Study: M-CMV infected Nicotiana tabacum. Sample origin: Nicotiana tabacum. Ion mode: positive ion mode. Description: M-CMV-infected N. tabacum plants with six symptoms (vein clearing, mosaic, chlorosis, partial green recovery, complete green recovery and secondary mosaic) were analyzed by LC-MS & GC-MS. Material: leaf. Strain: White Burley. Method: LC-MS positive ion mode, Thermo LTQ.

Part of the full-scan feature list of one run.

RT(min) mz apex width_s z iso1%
2.66 319.2 9.9e3 2 - -
2.66 464.3 9.3e3 3 - -
2.67 605.5 4.7e4 2 - -
2.67 609.2 4.4e4 2 1 57
2.67 150.2 4.3e4 7 - -
2.67 257.9 3.9e4 3 - -
2.67 333.2 3.8e4 2 - -
2.67 499.2 3.5e4 3 1 28
2.67 110.1 3.4e4 2 - -
2.67 413.2 3.3e4 2 - -
2.67 834.3 2.1e4 2 1 43
2.67 389.4 2.1e4 4 - -
2.67 597.1 1.9e4 2 1 54
2.67 611.3 1.9e4 2 1 31
2.67 423.2 1.7e4 3 - -
2.67 621.0 1.6e4 2 - -
2.67 629.4 1.5e4 2 1 28
2.67 459.2 1.5e4 3 - -
2.67 455.5 1.4e4 2 - -
2.67 614.0 1.2e4 3 - -
2.67 387.2 1.1e4 5 - -
2.67 424.4 9.8e3 3 - -
2.68 596.1 9.0e3 2 - -
2.68 183.3 3.2e4 4 - -
2.68 302.2 2.2e4 7 - -
2.68 316.1 2.2e4 3 - -
2.68 306.2 1.8e4 3 - -
2.68 318.4 1.2e4 4 - -
2.68 452.2 1.1e4 2 - -
2.69 347.4 5.4e4 2 1 32
2.69 357.4 3.5e4 2 - -
2.69 212.2 2.1e4 3 - -
2.69 713.6 1.8e4 2 1 56
2.70 195.2 3.7e4 6 - -
2.70 174.1 3.2e4 2 - -
2.70 334.2 2.2e4 3 - -
2.70 407.2 1.9e4 2 - -
2.70 295.3 1.6e4 6 - -
2.70 701.8 9.3e3 3 - -
2.70 702.3 2.1e4 3 1 42
2.70 707.5 1.4e4 2 1 71
2.71 85.0 1.7e4 5 - -
2.72 158.2 1.6e4 5 - -
2.72 448.1 1.4e4 4 - -
2.72 92.1 9.8e3 30 - -
2.73 321.0 3.2e4 5 1 20
2.73 465.5 1.8e4 3 1 28
2.73 303.4 1.6e4 5 - -
2.73 640.7 1.6e4 2 - -
2.73 578.6 1.4e4 4 - -
2.73 460.2 1.2e4 2 - -
2.74 377.3 2.7e4 2 - -
2.74 414.3 2.4e4 2 - -
2.74 210.1 1.9e4 5 - -
2.74 378.5 1.8e4 3 1 36
2.74 465.3 1.3e4 2 1 38
2.74 716.4 1.7e4 2 - -
2.74 427.5 1.6e4 3 - -
2.74 265.2 9.6e3 2 - -
2.75 347.9 1.0e4 2 - -
2.75 867.0 9.8e3 6 - -
2.76 468.3 3.2e4 2 - -
2.76 475.4 1.9e4 2 1 48
2.76 445.4 1.8e4 2 - -
2.76 490.5 1.6e4 3 - -
2.76 415.3 1.5e4 4 - -
2.76 386.1 1.4e4 4 - -
2.76 271.3 1.3e4 2 - -
2.76 428.3 1.3e4 5 - -
2.76 443.5 9.0e3 5 - -
2.76 284.0 2.7e4 2 - -
2.76 482.3 2.6e4 3 - -
2.76 486.2 2.5e4 2 - -
2.76 244.1 1.9e4 4 - -
2.76 275.0 1.9e4 2 - -
2.76 387.9 1.8e4 2 - -
2.76 230.1 1.7e4 2 - -
2.76 387.1 1.7e4 2 - -
2.76 489.5 1.4e4 3 - -
2.76 620.0 1.4e4 2 - -
2.76 504.8 1.3e4 5 - -
2.76 506.2 1.3e4 2 - -
2.76 439.2 1.3e4 3 - -
2.76 561.3 1.2e4 2 - -
2.76 637.5 1.2e4 3 1 48
2.76 397.4 1.2e4 3 - -
2.76 354.0 1.1e4 2 - -
2.76 496.0 1.1e4 3 - -
2.76 634.6 1.0e4 2 - -
2.76 585.2 1.0e4 2 - -
2.76 393.3 1.0e4 1 - -
2.76 622.3 9.7e3 2 1 49
2.76 618.3 9.7e3 3 - -
2.76 484.4 9.4e3 6 - -
2.76 471.4 9.2e3 2 1 46
2.76 494.3 8.9e3 2 1 49
2.77 477.3 4.0e4 3 - -
2.77 654.1 3.3e4 2 1 52
2.77 653.2 3.2e4 3 - -
2.77 339.3 2.7e4 2 - -
2.77 589.9 2.6e4 3 - -
2.77 496.5 2.5e4 3 - -
2.77 656.0 2.4e4 2 - -
2.77 154.2 2.4e4 2 - -
2.77 232.1 2.3e4 3 - -
2.77 407.4 2.3e4 2 - -
2.77 855.8 2.3e4 2 - -
2.77 327.4 2.2e4 2 - -
2.77 333.8 2.2e4 2 - -
2.77 488.2 2.1e4 2 - -
2.77 351.0 2.1e4 3 - -
2.77 498.0 2.0e4 2 - -
2.77 328.4 1.9e4 3 - -
2.77 330.3 1.9e4 3 - -
2.77 340.3 1.8e4 2 - -
2.77 233.1 1.8e4 3 - -
2.77 651.2 1.7e4 3 - -
2.77 426.1 1.7e4 3 - -
2.77 567.7 1.5e4 3 - -
2.77 487.2 1.4e4 4 - -
2.77 156.1 1.4e4 4 - -
2.77 572.0 1.2e4 2 - -
2.77 687.8 1.2e4 2 1 65
2.77 834.2 1.1e4 2 - -
2.77 238.2 1.0e4 7 - -
2.77 505.4 1.0e4 3 - -
2.77 295.4 9.8e3 3 - -
2.77 680.0 9.1e3 2 - -
2.78 849.7 5.2e4 2 1 50
2.78 441.4 2.3e4 4 1 46
2.78 657.1 2.3e4 2 1 60
2.78 583.2 1.9e4 2 1 27
2.78 602.1 1.4e4 3 - -
2.78 457.4 1.4e4 3 - -
2.78 352.1 1.3e4 5 - -
2.78 873.7 1.2e4 2 - -
2.78 359.3 1.0e4 5 - -
2.78 624.3 9.8e3 4 - -
2.78 385.2 9.6e3 3 - -
2.78 591.3 9.6e3 3 - -
2.78 537.2 8.9e3 2 - -
2.78 483.7 2.3e4 3 - -
2.78 500.1 2.0e4 4 - -
2.78 503.1 2.0e4 3 - -
2.78 596.2 1.7e4 2 - -
2.78 425.5 1.6e4 3 1 36
2.78 326.1 1.6e4 3 - -
2.78 501.0 1.5e4 2 1 28
2.78 498.4 1.4e4 2 - -
2.78 875.1 1.2e4 3 - -
2.78 221.2 1.1e4 8 - -
2.79 414.3 1.5e4 2 - -
2.80 287.1 4.5e4 3 - -
2.80 236.1 2.4e4 5 - -
2.80 617.4 1.1e4 3 - -
2.80 276.2 9.1e3 3 - -
2.80 282.2 4.4e4 2 1 32
2.80 194.1 2.4e4 5 - -
2.80 309.4 1.7e4 3 - -
2.80 374.2 1.6e4 2 - -
2.80 429.3 1.5e4 7 - -
2.80 245.2 1.3e4 3 - -
2.80 440.3 1.3e4 6 - -
2.80 296.0 1.1e4 5 - -
2.81 358.3 3.8e4 2 - -
2.81 353.2 1.8e4 3 - -
2.81 570.0 1.0e4 3 1 45
2.82 423.4 1.7e4 2 - -
2.82 424.2 1.6e4 2 - -
2.82 445.4 9.4e3 4 - -
2.82 406.2 5.4e4 2 - -
2.82 411.4 4.9e4 2 1 28
2.82 437.4 2.6e4 5 1 34
2.82 175.1 1.7e4 3 - -
2.82 347.5 1.6e4 7 - -
2.82 782.4 1.4e4 6 1 30
2.82 177.1 1.1e4 9 - -
2.83 375.3 5.6e4 2 1 15
2.83 266.1 4.3e4 3 1 19
2.83 174.1 2.2e4 6 - -
2.83 335.3 1.7e4 2 - -
2.83 452.0 1.3e4 3 - -
2.84 317.2 5.1e4 2 1 34
2.84 339.3 3.2e4 2 - -
2.84 170.1 2.6e4 8 - -
2.84 302.2 1.5e4 6 - -
2.84 455.2 9.4e3 8 - -
2.84 620.4 9.2e3 4 - -
2.85 398.3 5.2e4 2 1 26
2.85 311.4 1.9e4 3 - -
2.85 403.5 1.8e4 3 - -
2.85 348.2 9.8e3 2 1 30
2.85 220.1 1.4e4 3 - -
2.85 473.5 1.4e4 2 - -
2.85 504.8 1.2e4 2 - -
2.86 219.2 4.2e4 2 - -
2.86 456.2 1.5e4 2 - -
2.86 298.2 1.1e4 3 - -
2.86 487.3 1.0e4 2 - -
2.86 337.2 1.0e4 4 - -
2.87 419.6 2.3e4 4 - -
2.87 416.4 1.4e4 3 1 40
2.87 260.2 1.1e4 2 - -
2.87 465.1 1.0e4 3 1 49
2.88 356.3 1.4e4 2 - -
2.88 367.3 1.0e4 3 - -
2.88 562.9 1.8e4 3 1 36
2.89 178.1 2.0e4 3 - -
2.89 440.4 1.5e4 6 - -
2.90 209.2 2.4e4 5 - -
2.90 373.4 1.8e4 2 - -
2.90 286.2 1.7e4 7 - -
2.90 368.0 1.4e4 2 - -
2.90 522.1 1.4e4 11 - -
2.90 395.3 1.2e4 5 - -
2.90 523.2 9.9e3 2 - -
2.90 809.7 9.5e3 2 1 53
2.90 315.4 9.4e3 3 - -
2.90 705.5 5.3e4 2 1 32
2.90 222.2 3.3e4 2 - -
2.90 326.3 1.8e4 3 - -
2.90 331.3 1.8e4 3 - -
2.90 602.5 1.1e4 2 - -
2.90 308.5 9.0e3 8 - -
2.91 317.3 5.3e4 2 - -
2.91 380.0 1.9e4 3 - -
2.91 248.2 1.3e4 4 - -
2.91 522.6 1.0e4 4 - -
2.92 506.1 2.8e4 2 1 38
2.93 276.1 1.3e4 2 - -
2.93 191.1 1.0e4 12 - -
2.93 441.2 9.7e3 5 - -
2.93 215.2 2.0e4 4 - -
2.93 240.1 1.2e4 4 - -
2.93 237.2 1.1e4 3 - -
2.93 329.5 9.2e3 3 - -
2.93 265.2 8.9e3 11 - -
2.94 423.2 3.4e4 3 1 23
2.94 445.4 2.4e4 3 1 39
2.94 462.5 1.1e4 4 - -
2.94 405.2 1.0e4 3 - -
2.95 360.2 3.3e4 2 1 30
2.95 506.2 2.5e4 2 - -
2.95 212.2 1.9e4 6 - -
2.95 359.4 1.8e4 4 - -
2.95 404.3 1.4e4 6 - -
2.95 758.5 1.3e4 3 1 58
2.95 213.1 1.2e4 12 - -
2.95 458.3 1.1e4 3 - -
2.95 354.2 9.5e3 2 - -
2.96 216.2 2.5e4 2 - -
2.96 251.3 2.2e4 2 - -
2.96 536.1 1.2e4 2 - -
2.96 461.9 1.2e4 14 - -
2.96 541.7 9.3e3 3 1 51
2.97 581.7 1.1e4 1 - -
2.97 585.9 1.1e4 4 1 30
2.97 427.3 1.1e4 4 - -
2.97 364.3 9.5e3 3 - -
2.97 523.8 4.9e4 3 - -
2.97 787.1 1.9e4 2 - -
2.97 592.2 1.4e4 2 1 42
2.97 630.0 1.4e4 2 - -
2.97 283.2 1.3e4 2 - -
2.97 381.3 1.3e4 3 - -
2.97 330.2 1.2e4 7 - -
2.97 403.3 1.1e4 9 - -
2.97 612.2 1.1e4 3 1 36
2.97 530.2 1.0e4 2 - -
2.97 591.2 1.0e4 2 - -
2.97 533.2 9.7e3 3 - -
2.97 580.2 9.2e3 3 - -
2.98 488.1 5.2e4 3 - -
2.98 316.9 3.2e4 2 - -
2.98 275.2 2.8e4 2 - -
2.98 277.2 2.3e4 3 - -
2.98 785.0 1.8e4 2 - -
2.98 329.2 1.6e4 3 - -
2.98 790.0 1.2e4 3 1 47
2.98 633.6 1.2e4 2 - -
2.98 380.0 1.1e4 2 - -
2.98 574.0 1.1e4 3 - -
2.98 500.6 9.2e3 3 - -
2.98 575.0 9.1e3 3 - -
2.98 328.1 8.8e3 3 - -
2.99 374.2 5.3e4 2 - -
2.99 315.2 4.0e4 2 1 23
2.99 375.1 2.7e4 3 - -
2.99 276.0 1.6e4 3 - -
2.99 510.5 1.5e4 3 - -
2.99 595.2 1.5e4 2 - -
2.99 376.2 1.3e4 3 - -
2.99 809.3 1.2e4 2 - -
2.99 626.8 1.2e4 3 - -
2.99 629.0 1.1e4 2 - -
2.99 428.7 9.3e3 4 - -
2.99 531.5 9.1e3 2 - -
3.00 231.2 4.3e4 2 - -
3.00 504.2 1.7e4 3 - -
3.00 253.2 1.6e4 3 - -
3.00 509.5 1.1e4 3 - -
3.00 325.2 9.7e3 5 - -
3.00 337.3 9.3e3 2 - -
3.00 346.2 3.2e4 2 - -
3.00 369.2 1.5e4 3 - -
3.00 309.2 1.5e4 11 - -
3.00 351.3 1.5e4 3 - -
3.00 347.4 1.5e4 3 - -
3.01 166.1 4.9e4 3 - -
3.01 207.2 1.9e4 5 - -
3.02 387.1 5.3e4 2 1 34
3.02 409.4 4.6e4 2 - -
3.02 464.2 4.5e4 2 1 26
3.02 188.1 3.0e4 2 - -
3.02 469.4 2.5e4 1 1 25
3.02 263.1 1.8e4 2 - -
3.02 386.5 1.6e4 2 - -
3.02 434.2 9.6e3 3 - -
3.03 220.1 1.5e4 3 - -
3.03 312.1 1.2e4 3 - -
3.03 219.1 4.8e4 2 - -
3.03 519.2 4.3e4 3 1 35
3.03 559.5 2.5e4 2 1 34
3.03 414.1 1.9e4 2 1 34
3.03 313.3 1.9e4 2 - -
3.04 195.2 5.2e4 9 - -
3.04 142.1 3.7e4 2 - -
3.04 443.4 2.9e4 2 1 41
3.04 454.4 1.9e4 2 - -
3.04 318.2 1.1e4 4 - -
3.04 307.4 1.1e4 2 - -
3.04 553.8 1.1e4 3 - -
3.04 482.8 1.1e4 2 - -
3.05 209.2 3.2e4 2 - -
3.05 496.5 2.7e4 3 - -
3.05 497.5 1.6e4 2 1 37
3.05 260.2 1.2e4 3 - -
3.05 343.2 1.1e4 2 - -
3.05 321.2 1.1e4 3 - -
3.06 668.8 1.4e4 3 - -
3.07 138.0 3.3e4 2 - -
3.07 736.2 2.7e4 3 1 35
3.07 768.2 2.6e4 2 1 20
3.07 113.1 9.2e3 15 - -
3.07 408.2 8.8e3 2 - -
3.08 256.2 3.1e4 2 - -
3.09 145.0 3.1e4 3 - -
3.09 375.2 2.9e4 2 1 26
3.09 540.3 1.1e4 1 - -
3.09 444.8 9.1e3 3 - -
3.09 258.1 8.8e3 8 - -
3.10 401.1 4.0e4 5 - -
3.10 442.4 1.2e4 2 - -
3.10 262.1 1.2e4 3 - -
3.10 291.2 1.1e4 4 - -
3.12 437.3 2.1e4 4 - -
3.12 223.1 1.6e4 8 - -
3.12 92.1 1.1e4 20 - -
3.12 266.1 5.0e4 2 - -
3.12 218.1 2.8e4 3 - -
3.12 596.5 1.5e4 4 1 44
3.13 418.3 2.1e4 4 1 38
3.13 348.3 1.4e4 2 - -
3.14 346.2 3.6e4 2 - -
3.14 347.3 1.5e4 2 - -
3.15 519.1 2.1e4 3 - -
3.15 662.6 9.2e3 2 1 59
3.15 257.1 2.3e4 2 - -
3.15 85.0 2.0e4 36 - -
3.16 559.4 4.7e4 3 1 28
3.16 340.2 1.6e4 2 - -
3.16 390.3 1.5e4 3 - -
3.16 324.3 1.2e4 4 - -
3.16 345.3 1.1e4 3 - -
3.16 356.2 9.7e3 2 - -
3.16 431.5 8.9e3 8 - -
3.17 476.4 5.2e4 2 1 31
3.17 536.5 4.2e4 3 - -
3.17 260.2 1.7e4 2 - -
3.17 132.1 1.4e4 37 - -
3.17 335.4 1.0e4 2 - -
3.17 395.3 9.7e3 3 - -
3.17 388.3 9.5e3 6 - -
3.18 250.2 9.6e3 4 - -
3.18 371.3 2.5e4 2 1 34
3.18 176.1 1.6e4 10 - -
3.18 366.3 1.4e4 2 - -
3.18 441.1 9.2e3 4 - -
3.19 405.4 4.9e4 2 - -
3.19 299.3 4.8e4 2 - -
3.19 300.3 1.7e4 2 - -
3.19 402.3 1.1e4 2 - -
3.20 554.1 4.5e4 2 1 30
3.20 272.2 4.3e4 2 1 22
3.20 685.4 1.6e4 3 - -
3.20 379.2 1.1e4 4 1 38
3.20 688.3 4.7e4 2 1 44
3.20 386.5 9.1e3 3 - -
3.21 630.8 3.0e4 2 1 18
3.21 347.3 2.5e4 2 - -
